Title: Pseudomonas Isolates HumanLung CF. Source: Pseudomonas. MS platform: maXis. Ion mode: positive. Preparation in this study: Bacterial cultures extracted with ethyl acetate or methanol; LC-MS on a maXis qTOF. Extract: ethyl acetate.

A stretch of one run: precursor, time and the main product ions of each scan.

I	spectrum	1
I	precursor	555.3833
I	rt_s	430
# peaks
121.0084(62)
151.9512(50)
169.0483(94)
187.0608(81)
199.1623(48)
201.0091(50)
211.1292(362)
212.1324(103)
239.1653(141)
259.0598(48)
288.2024(57)
302.0441(65)
343.4087(48)
357.1869(161)
369.2993(54)
381.2563(50)
385.1120(49)
386.2295(72)
392.3008(57)
401.3343(49)
404.0812(64)
408.2835(48)
409.2895(219)
410.2990(128)
445.3548(50)
466.4539(47)
480.3101(51)
488.7625(55)
517.3459(54)
529.2200(47)
532.6629(53)
535.1224(48)
546.9416(49)
550.7264(48)
552.9839(50)
553.3354(1000)
//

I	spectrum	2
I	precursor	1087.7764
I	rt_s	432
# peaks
158.0142(43)
181.9039(41)
184.1758(51)
212.1316(49)
252.1510(52)
343.1616(41)
365.1943(41)
409.2997(84)
410.3105(60)
437.7790(39)
479.1769(49)
489.9947(43)
514.9726(40)
531.2606(56)
534.2526(49)
549.4988(40)
553.2504(41)
553.3329(122)
553.4282(48)
555.3491(1000)
556.2072(41)
556.3494(579)
557.3520(155)
558.2314(48)
570.6297(43)
577.7858(53)
581.3782(44)
690.9804(40)
691.8122(53)
727.4238(70)
728.4359(42)
729.4446(84)
793.4789(62)
932.9622(40)
983.1042(41)
1022.6454(39)
//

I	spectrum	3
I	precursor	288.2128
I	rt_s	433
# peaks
97.1066(99)
107.0170(106)
116.1061(121)
128.0435(103)
128.1020(94)
144.0991(123)
146.0618(128)
151.9584(126)
160.1330(131)
168.9023(96)
174.0529(99)
175.0622(643)
176.0298(111)
176.0638(190)
177.9727(113)
184.0704(128)
186.0540(389)
187.0544(96)
188.0719(86)
189.0793(101)
205.2253(89)
212.9931(106)
216.0587(131)
223.8543(94)
226.9818(94)
245.1174(99)
270.2777(101)
273.2195(214)
286.1791(1000)
286.3205(91)
//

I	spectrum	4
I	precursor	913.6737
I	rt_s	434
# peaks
144.0609(80)
154.1565(89)
262.9167(62)
301.2181(69)
347.3055(74)
357.1899(115)
358.1828(103)
379.1781(83)
383.2165(63)
385.2144(123)
387.3013(68)
393.4533(75)
403.8610(62)
404.8853(77)
407.2668(74)
409.2945(132)
411.1748(58)
413.0934(62)
439.3497(106)
464.2604(82)
485.5916(71)
494.3953(63)
541.8766(69)
555.1987(69)
555.3495(1000)
556.1414(62)
556.3536(289)
557.3566(120)
575.5210(69)
586.2623(63)
636.2885(63)
713.9603(63)
724.0057(63)
742.2514(68)
840.4985(63)
868.7065(71)
//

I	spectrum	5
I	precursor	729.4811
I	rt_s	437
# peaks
144.8574(95)
145.0658(101)
149.0610(89)
169.0473(89)
177.1060(89)
184.0760(89)
206.9336(89)
226.9491(91)
239.1567(130)
261.2546(95)
293.1243(93)
294.1573(107)
315.1024(274)
316.1069(210)
316.1328(89)
333.1884(126)
343.2356(101)
357.0207(91)
385.2723(95)
415.2966(93)
417.3442(150)
435.3052(132)
437.3281(268)
438.3228(233)
478.2415(97)
528.2916(91)
577.3226(93)
583.3843(173)
589.5186(241)
591.5450(103)
597.0840(109)
610.6218(91)
616.0073(111)
669.8386(105)
727.1364(103)
727.4326(1000)
//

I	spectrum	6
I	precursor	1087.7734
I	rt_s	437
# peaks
133.0675(52)
181.1535(52)
211.1304(46)
241.1561(45)
315.7863(40)
316.1894(48)
329.2452(51)
381.0002(40)
385.2957(39)
487.2245(39)
553.3492(43)
555.0557(41)
555.3480(1000)
556.3483(210)
557.3541(145)
577.3253(46)
639.2990(45)
669.1281(42)
680.1819(50)
688.6035(45)
728.4246(73)
729.4344(40)
730.4478(42)
762.5536(49)
775.6081(40)
855.2783(49)
858.0094(39)
943.9156(42)
1041.5725(39)
//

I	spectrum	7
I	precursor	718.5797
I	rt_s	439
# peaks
109.1039(148)
125.1357(82)
135.1155(71)
149.1413(82)
153.1577(70)
203.0592(70)
206.9104(89)
217.1685(91)
226.9399(71)
248.2454(79)
266.2565(77)
284.2841(86)
315.1110(84)
339.3071(95)
350.2893(84)
357.1857(80)
377.2343(75)
379.1805(73)
381.1745(84)
393.3034(105)
406.2757(105)
413.3344(114)
418.3576(71)
458.8534(71)
461.1705(71)
472.3765(70)
473.1508(70)
490.5189(70)
577.4490(75)
577.5209(1000)
578.5204(284)
579.5300(109)
579.5869(91)
674.7437(95)
715.3698(73)
715.4307(109)
//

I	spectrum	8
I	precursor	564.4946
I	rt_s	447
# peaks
80.8717(126)
83.9110(144)
129.9030(106)
137.1071(111)
169.0420(106)
179.1078(111)
181.0863(98)
181.1667(132)
187.0571(103)
201.0766(142)
207.0736(119)
210.1166(132)
219.1751(1000)
219.2081(108)
220.1768(291)
226.9428(144)
239.1209(101)
259.0948(116)
260.1688(101)
270.2805(113)
270.3170(142)
277.2499(111)
304.2887(121)
305.2115(314)
307.2319(119)
327.2010(103)
336.1471(113)
362.9228(157)
366.1606(124)
505.2082(124)
512.0779(116)
547.3461(134)
561.3332(124)
561.3715(126)
561.3929(106)
562.4528(111)
//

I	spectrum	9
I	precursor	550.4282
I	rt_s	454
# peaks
97.0635(140)
106.9060(131)
107.0850(154)
129.0545(131)
133.1592(137)
147.0648(234)
148.0766(140)
153.1274(277)
163.1454(448)
169.0498(177)
171.1378(394)
172.1378(146)
181.1565(209)
189.1465(646)
199.1691(640)
201.1783(151)
211.1301(211)
217.1798(523)
239.0749(140)
243.2118(140)
270.2767(371)
303.9141(137)
369.3014(383)
370.2973(157)
385.2173(134)
387.3096(1000)
406.2838(160)
409.2850(303)
416.8547(137)
443.2662(143)
462.2006(146)
472.4199(140)
479.8305(140)
529.0002(143)
548.3430(134)
548.4658(346)
//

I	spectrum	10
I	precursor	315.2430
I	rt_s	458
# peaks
54.0728(591)
146.0643(625)
152.9903(398)
153.1306(420)
156.0993(409)
174.0557(398)
175.0618(591)
180.9767(500)
188.9969(409)
200.0596(443)
204.0528(455)
214.0893(398)
216.0471(500)
253.8980(489)
265.1216(398)
271.7485(489)
272.2898(557)
273.1376(591)
273.1772(921)
278.8525(455)
296.2972(512)
296.3351(409)
304.1674(534)
313.2091(1000)
313.2808(477)
//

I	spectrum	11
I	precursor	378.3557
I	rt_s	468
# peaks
98.0598(476)
130.0346(488)
135.0091(525)
144.1541(622)
151.0963(451)
161.9576(610)
170.0004(500)
173.0805(463)
181.0248(512)
225.1869(427)
242.0991(732)
249.1082(488)
258.1094(439)
267.0850(525)
291.0498(793)
293.1739(585)
294.0308(537)
297.0955(622)
304.2818(610)
308.7893(659)
309.2125(476)
311.1929(1000)
313.1891(598)
329.1893(451)
340.9463(463)
343.2057(451)
344.9329(451)
361.9090(500)
367.0329(561)
371.8897(463)
376.1839(683)
376.2804(476)
//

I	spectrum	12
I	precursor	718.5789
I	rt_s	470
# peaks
109.1090(53)
121.1025(42)
125.1269(48)
152.1523(46)
158.9661(42)
165.1637(42)
167.1075(46)
192.1886(47)
194.9845(42)
256.9665(41)
265.2566(112)
282.2748(138)
283.2787(44)
288.9257(50)
308.2408(55)
309.2966(60)
313.2702(69)
339.2928(45)
340.3006(49)
365.1450(45)
436.2883(47)
438.3247(50)
480.3100(70)
513.9440(42)
574.4909(45)
577.5181(1000)
578.5194(595)
579.5249(134)
580.4902(43)
580.5276(75)
602.9124(43)
615.5577(41)
618.4636(48)
672.6888(41)
714.5295(46)
716.5447(53)
//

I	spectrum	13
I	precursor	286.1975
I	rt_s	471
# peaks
103.0694(271)
113.8724(383)
137.1350(406)
144.1445(338)
146.0618(293)
147.0638(346)
148.0112(376)
159.0112(361)
165.9469(338)
174.0556(353)
175.0615(1000)
176.0643(436)
186.0555(902)
188.0778(774)
200.1045(346)
211.8622(436)
212.2185(346)
220.9312(391)
222.9918(308)
230.1250(316)
240.2329(331)
243.2241(316)
269.2680(301)
//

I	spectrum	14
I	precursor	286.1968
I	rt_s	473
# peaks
48.9926(348)
106.0684(312)
116.1041(298)
133.0652(255)
133.9963(248)
135.1272(390)
135.8706(305)
145.1114(262)
146.0624(518)
173.1540(376)
174.0558(376)
175.0628(1000)
175.0942(362)
176.0828(248)
186.0549(433)
187.0573(348)
188.0682(284)
189.0777(362)
190.0927(291)
202.0922(213)
208.7636(255)
217.1131(333)
225.0618(333)
228.0054(376)
230.0046(312)
256.0171(305)
284.2139(319)
284.3008(291)
284.3305(319)
//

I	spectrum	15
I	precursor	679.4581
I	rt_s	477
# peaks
134.9993(478)
163.1195(687)
174.0821(597)
201.0430(642)
202.9914(537)
226.9515(776)
285.2379(657)
321.1689(851)
341.1929(687)
401.2270(567)
411.8655(627)
423.3184(657)
466.2824(687)
481.9819(657)
518.9722(806)
541.1689(582)
597.2689(523)
628.8284(747)
634.7985(553)
654.8717(627)
661.4459(582)
661.9731(612)
677.4747(1000)
//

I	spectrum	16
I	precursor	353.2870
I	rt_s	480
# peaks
123.1120(476)
127.0011(429)
137.1295(619)
151.1527(452)
161.1308(655)
175.9745(643)
177.1642(429)
178.7833(560)
182.1564(631)
184.0787(476)
185.9134(655)
194.9401(500)
196.9118(571)
209.8977(560)
226.2153(488)
240.2269(440)
247.1028(595)
255.1201(488)
258.8902(655)
288.9148(369)
292.2426(607)
295.0930(607)
295.9583(548)
309.1183(476)
321.3079(607)
332.2556(703)
338.2774(571)
338.3379(1000)
338.3872(536)
339.3541(643)
344.2610(619)
351.1801(822)
351.2936(738)
351.3256(607)
//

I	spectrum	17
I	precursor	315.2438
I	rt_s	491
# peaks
104.0534(372)
123.1141(372)
124.0807(356)
146.0583(349)
159.1065(287)
165.9008(356)
172.0742(325)
174.0530(387)
175.0623(341)
188.0680(302)
193.1192(295)
202.9005(295)
207.1194(287)
224.1878(287)
225.1481(341)
255.2343(349)
255.9086(380)
257.1843(310)
273.1178(442)
276.8691(295)
277.0479(302)
278.0456(271)
278.2148(302)
294.1195(325)
295.2363(287)
298.1733(271)
299.2427(395)
302.7324(349)
313.2044(1000)
313.2758(341)
313.3641(783)
//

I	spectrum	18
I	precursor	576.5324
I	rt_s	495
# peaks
179.1479(147)
217.1803(221)
219.1777(202)
220.1784(136)
270.9800(228)
288.1922(147)
290.1342(147)
298.3088(1000)
299.3134(441)
301.0766(143)
306.2076(143)
306.8937(162)
316.3210(180)
335.2505(132)
346.9239(151)
356.9114(147)
390.8059(191)
407.9980(162)
411.0943(140)
413.3120(136)
415.3456(151)
426.8623(158)
432.7193(195)
453.1816(154)
479.7172(151)
517.2056(132)
531.2698(165)
540.1831(129)
545.2312(129)
547.3604(136)
562.3806(162)
573.3328(165)
573.3949(125)
573.8328(184)
//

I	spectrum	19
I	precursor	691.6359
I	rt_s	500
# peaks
109.1019(205)
115.0859(333)
116.0784(228)
137.1328(247)
146.9796(201)
148.1154(201)
151.8507(196)
192.1363(178)
226.9521(347)
267.2902(228)
282.2785(173)
352.9908(219)
360.1062(224)
374.3228(178)
379.2430(237)
383.7313(169)
404.9098(192)
405.1878(169)
425.3758(201)
436.5273(183)
442.2910(164)
512.1551(173)
548.2129(173)
549.5554(311)
551.5012(1000)
552.5080(425)
597.7892(201)
603.1326(260)
623.6055(187)
627.7910(187)
647.4440(183)
653.2078(183)
687.9145(201)
688.3895(228)
689.3730(196)
689.6167(187)
//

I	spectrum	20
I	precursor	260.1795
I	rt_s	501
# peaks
72.0361(160)
85.0632(147)
109.9890(147)
118.8818(177)
120.9187(167)
129.0723(170)
130.0620(117)
137.0956(117)
146.0259(197)
146.9747(190)
160.0693(127)
164.8213(127)
167.8569(170)
173.9718(127)
175.0644(1000)
176.0646(147)
177.0682(183)
188.0682(147)
189.0761(253)
190.0735(153)
196.0167(127)
200.1666(183)
201.0769(180)
202.0825(120)
231.1647(153)
233.8952(177)
240.1468(127)
248.0013(177)
251.9680(180)
258.1462(247)
258.2823(217)
//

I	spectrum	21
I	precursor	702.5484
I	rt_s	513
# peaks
173.0766(155)
184.0730(75)
226.9547(84)
228.2184(110)
237.2294(71)
238.9147(66)
241.0599(68)
274.2993(90)
291.0870(75)
301.2111(144)
304.9553(86)
362.7231(77)
365.7684(71)
385.2248(73)
443.1360(88)
466.2773(64)
466.8876(73)
489.9856(64)
501.2581(66)
519.8918(93)
525.3407(64)
553.2640(71)
556.4321(73)
561.4888(265)
562.4886(216)
562.5406(99)
564.0753(77)
604.4467(73)
612.3132(64)
655.4104(86)
659.2819(1000)
659.4446(95)
660.2864(349)
661.2994(75)
661.3680(73)
700.5479(59)
//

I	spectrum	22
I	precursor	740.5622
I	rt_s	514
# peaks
117.0922(192)
120.9645(223)
123.1207(192)
135.1223(244)
151.1427(288)
158.9634(227)
164.0078(436)
170.8757(301)
191.1802(292)
195.0204(201)
226.9577(188)
261.1805(223)
265.2509(205)
265.9610(192)
269.8525(214)
300.2794(183)
301.2101(183)
323.2397(201)
348.2923(183)
437.1752(179)
438.7991(218)
441.2390(183)
552.5013(183)
577.5189(484)
578.5253(223)
589.5132(201)
599.4963(319)
600.5025(175)
600.8908(179)
603.5289(1000)
605.3665(192)
634.3573(227)
678.2362(175)
695.1386(223)
737.9425(214)
738.5293(175)
//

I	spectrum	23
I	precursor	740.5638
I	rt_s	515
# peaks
69.9024(362)
119.9143(422)
120.9652(733)
164.0057(991)
165.0051(448)
166.0213(405)
176.9946(431)
184.0758(431)
195.0066(371)
203.0677(422)
265.2571(397)
283.2718(500)
321.2683(379)
336.9318(362)
339.2878(422)
397.3303(397)
424.7846(388)
437.2254(371)
441.2408(414)
459.2029(379)
467.1457(465)
468.9104(448)
577.5139(474)
598.5281(491)
599.4979(1000)
600.5122(1000)
601.4923(586)
603.5376(922)
604.5342(690)
656.3685(509)
677.7393(397)
697.4731(474)
698.4822(371)
717.3027(379)
738.4932(957)
738.5804(371)
//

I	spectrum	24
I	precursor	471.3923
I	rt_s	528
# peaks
140.0653(388)
155.1140(398)
195.0400(480)
198.9607(428)
253.1693(408)
270.9659(561)
275.0942(459)
289.6904(418)
321.7144(480)
322.1464(561)
322.7323(520)
332.1466(398)
339.0534(480)
383.2127(408)
385.2173(357)
419.2303(459)
429.2839(500)
434.2105(459)
437.2297(388)
459.0283(398)
468.3134(653)
468.7900(469)
469.2604(459)
469.3251(1000)
469.3802(847)
469.4172(306)
//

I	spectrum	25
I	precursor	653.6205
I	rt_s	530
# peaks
73.9740(526)
77.9007(379)
115.0859(534)
141.0677(345)
173.0726(422)
264.2701(397)
265.2574(371)
326.2803(371)
331.1790(509)
333.1843(431)
353.8544(388)
362.9202(328)
375.2775(345)
378.7427(500)
379.3393(362)
380.3281(362)
381.2831(379)
397.3357(767)
397.4453(440)
401.2542(388)
437.1879(371)
451.9623(440)
461.7473(353)
517.1192(362)
569.3991(345)
574.1614(414)
587.2018(345)
597.1172(345)
611.9884(371)
615.3992(379)
633.5510(569)
637.3878(422)
641.2967(336)
651.2432(1000)
651.3962(466)
651.4375(457)
//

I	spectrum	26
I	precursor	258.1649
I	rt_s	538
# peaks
63.9276(213)
70.8857(199)
71.9550(290)
77.0880(208)
94.8941(158)
103.0876(172)
131.0644(177)
133.1063(204)
142.8528(195)
143.1168(190)
162.0563(172)
175.0150(199)
175.0623(1000)
176.0747(167)
180.0837(186)
186.0516(199)
188.0759(226)
189.0789(190)
198.9522(213)
201.1133(163)
214.1212(199)
218.9522(186)
222.1489(213)
231.2733(226)
//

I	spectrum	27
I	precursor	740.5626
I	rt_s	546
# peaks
71.0701(215)
111.1228(236)
120.9685(971)
135.0023(191)
145.9946(183)
149.1268(158)
164.0066(866)
176.9868(191)
279.2713(163)
313.2882(199)
336.9301(179)
362.9196(179)
378.3173(163)
407.3313(179)
415.2113(183)
438.2956(167)
441.2454(171)
472.9261(175)
535.1040(191)
539.8920(154)
540.9233(163)
577.5164(1000)
579.5374(163)
582.8954(163)
599.5088(366)
603.5364(366)
604.5361(281)
629.1124(171)
680.5034(154)
691.5352(167)
722.0643(154)
732.4141(167)
736.4828(252)
737.4908(158)
738.4354(175)
738.5005(358)
//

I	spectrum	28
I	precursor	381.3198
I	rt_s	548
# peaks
127.0257(961)
147.8539(673)
192.9589(673)
193.1552(846)
213.0367(673)
226.9549(827)
243.9353(807)
244.9026(750)
268.8699(788)
283.2652(884)
297.3117(827)
308.2267(673)
321.2114(769)
323.1470(904)
344.7926(1000)
367.2236(692)
378.3365(711)
379.2232(846)
379.2530(711)
379.2823(807)
379.3279(788)
//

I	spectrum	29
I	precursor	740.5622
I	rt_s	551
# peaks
111.1124(54)
120.9662(111)
135.1133(49)
145.9995(85)
164.0068(282)
189.0846(50)
204.9834(52)
225.1215(50)
226.9521(52)
247.2342(60)
265.2509(67)
267.7067(66)
321.1618(56)
379.3321(51)
381.2969(1000)
382.2981(325)
382.3428(74)
383.3258(52)
385.2361(134)
431.2144(56)
441.2189(55)
469.9184(56)
531.9104(50)
535.0352(59)
561.8574(50)
575.5050(82)
577.5269(75)
578.5292(106)
597.4829(52)
599.4992(169)
603.5443(137)
604.5294(51)
619.5381(52)
696.5359(62)
737.5000(65)
738.5031(497)
//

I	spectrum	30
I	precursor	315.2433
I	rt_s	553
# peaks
58.8942(414)
101.9094(529)
118.0762(506)
166.0728(437)
175.0601(517)
183.0707(506)
184.0761(666)
184.8923(471)
188.0720(540)
190.9332(425)
203.0227(425)
250.7254(666)
257.1837(471)
287.0689(517)
296.3421(517)
302.0306(437)
313.1707(828)
313.2078(1000)
313.2389(414)
313.3597(483)
//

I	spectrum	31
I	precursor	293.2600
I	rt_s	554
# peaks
80.0508(53)
98.0934(53)
101.0475(71)
101.8671(71)
102.0940(61)
102.1123(61)
117.0062(67)
121.0982(84)
142.1225(70)
151.9634(65)
158.1116(62)
159.9686(61)
160.1335(1000)
161.1358(146)
162.1425(64)
226.9612(70)
227.9482(64)
273.2198(143)
274.2154(160)
279.0752(67)
291.1360(90)
291.2265(65)
291.2740(56)
291.3012(67)
//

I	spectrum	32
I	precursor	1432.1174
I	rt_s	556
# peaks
226.9518(53)
280.2660(53)
311.2609(45)
339.3024(45)
456.0107(52)
462.3033(44)
519.0665(47)
549.4766(77)
575.5018(1000)
576.4233(61)
576.5072(496)
577.5094(335)
578.5652(78)
597.4749(43)
694.7560(51)
695.3749(45)
712.3130(52)
712.4870(225)
713.4857(76)
716.5234(229)
716.5993(51)
717.5191(151)
718.5369(139)
719.5223(49)
738.5087(114)
739.5147(58)
740.5121(43)
742.5765(45)
760.4865(67)
761.4814(70)
763.5142(49)
802.4501(57)
1078.1464(50)
1409.2616(52)
1418.9197(48)
1430.0416(64)
//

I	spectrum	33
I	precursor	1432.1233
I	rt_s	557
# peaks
137.9798(31)
165.0128(44)
280.2702(34)
308.2896(50)
309.2953(40)
311.2521(27)
318.2515(27)
321.2756(27)
429.1673(27)
440.7146(27)
452.3184(29)
454.1647(27)
476.7802(28)
507.7382(34)
575.5020(1000)
576.5065(275)
576.5837(33)
577.5151(205)
578.5228(64)
670.4509(28)
691.6239(31)
712.4919(42)
713.4884(63)
714.4889(51)
716.5232(230)
717.5273(127)
718.5348(78)
719.5443(40)
738.4958(115)
738.5921(27)
739.4996(48)
740.5110(44)
760.4852(45)
1083.3469(29)
1288.3259(31)
1416.9061(32)
//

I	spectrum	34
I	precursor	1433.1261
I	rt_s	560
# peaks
280.2615(26)
281.2697(26)
310.1860(24)
402.4590(29)
418.2777(23)
438.2621(22)
443.1238(24)
444.2972(27)
462.2950(23)
467.3610(24)
480.3035(40)
481.3043(22)
534.9888(27)
542.9194(24)
546.8252(26)
548.0448(23)
571.9185(22)
572.4753(25)
575.5031(1000)
576.5056(351)
577.5172(154)
578.5216(57)
579.8489(24)
604.5059(26)
615.1874(26)
669.2460(30)
713.4723(23)
716.5217(254)
717.5232(132)
718.5308(58)
719.5397(35)
739.4998(36)
740.5236(34)
761.4987(24)
1250.8536(23)
1429.9969(32)
//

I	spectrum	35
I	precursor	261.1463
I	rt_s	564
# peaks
50.9091(304)
64.0056(227)
92.0531(221)
111.0914(309)
128.0098(260)
131.0030(249)
135.0670(254)
146.0611(271)
164.9030(249)
164.9567(221)
173.0414(215)
175.0620(1000)
175.1178(282)
176.0672(392)
177.0716(215)
188.0701(702)
200.1075(204)
200.1328(221)
202.0570(276)
214.1039(309)
217.1453(254)
218.1579(243)
221.7874(210)
226.1555(215)
229.1303(199)
229.8446(254)
230.7504(215)
236.9448(238)
238.2267(210)
247.1747(238)
259.0924(204)
//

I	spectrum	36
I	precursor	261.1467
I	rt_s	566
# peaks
79.8906(187)
81.0436(262)
97.0106(201)
127.0369(215)
127.1379(210)
131.0007(229)
146.0603(322)
147.0653(201)
148.1662(182)
152.0100(206)
153.0322(257)
164.0049(173)
173.1094(210)
175.0620(1000)
176.0642(257)
185.1952(201)
188.0706(364)
189.0821(187)
190.0789(192)
192.0452(215)
202.8723(187)
215.0715(219)
217.1409(187)
226.1464(187)
252.1795(215)
259.0702(280)
259.2263(229)
//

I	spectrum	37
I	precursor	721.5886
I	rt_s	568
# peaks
107.0932(26)
109.1015(61)
112.0200(29)
112.1202(25)
135.1185(48)
149.1340(44)
215.1736(25)
220.2091(34)
237.2229(56)
238.2246(37)
247.2058(25)
248.2476(33)
265.2487(42)
266.2583(26)
280.2644(61)
283.2820(43)
311.2579(42)
312.2663(60)
339.2889(67)
363.3678(27)
420.2616(29)
424.0388(26)
442.3116(27)
551.5062(46)
575.1776(33)
575.5038(167)
576.5065(1000)
577.5145(754)
578.5200(442)
579.5242(70)
580.5232(32)
686.4327(30)
717.5228(230)
718.5293(214)
718.7371(40)
719.5399(145)
//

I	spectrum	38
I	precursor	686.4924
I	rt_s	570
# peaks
102.0701(37)
121.1070(33)
125.1292(32)
147.1171(34)
149.1366(33)
211.2059(34)
237.2221(55)
238.2298(36)
239.2375(41)
265.2514(38)
280.2595(49)
282.2800(38)
311.2508(37)
385.1708(33)
398.2277(37)
409.3458(34)
423.3184(33)
453.2413(32)
459.2888(34)
473.5670(40)
475.4435(34)
545.5051(34)
545.6538(32)
548.8601(37)
549.3969(34)
549.4863(1000)
550.4886(235)
551.4880(35)
641.1163(35)
659.2219(33)
683.4365(182)
683.7827(36)
683.9643(39)
684.3855(42)
684.4385(121)
684.5685(33)
//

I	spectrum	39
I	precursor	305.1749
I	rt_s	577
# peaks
144.1447(578)
152.8920(446)
159.8252(446)
189.1639(639)
212.8655(494)
283.3056(639)
287.1328(627)
303.1039(1000)
303.1426(904)
//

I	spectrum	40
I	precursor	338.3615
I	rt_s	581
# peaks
58.0377(402)
75.8944(598)
95.0823(392)
111.0830(441)
111.1166(432)
114.0871(383)
124.0831(441)
128.1112(461)
133.0859(422)
135.1154(422)
149.1391(451)
155.1439(520)
170.1541(539)
181.1535(412)
186.0519(373)
219.2113(353)
226.9581(500)
254.2534(373)
256.2560(392)
267.0171(490)
271.0506(481)
271.0801(363)
284.8953(422)
291.8926(422)
303.3024(1000)
304.3065(412)
321.3152(598)
322.3146(736)
322.3431(422)
336.0928(343)
336.2023(353)
336.3336(422)
//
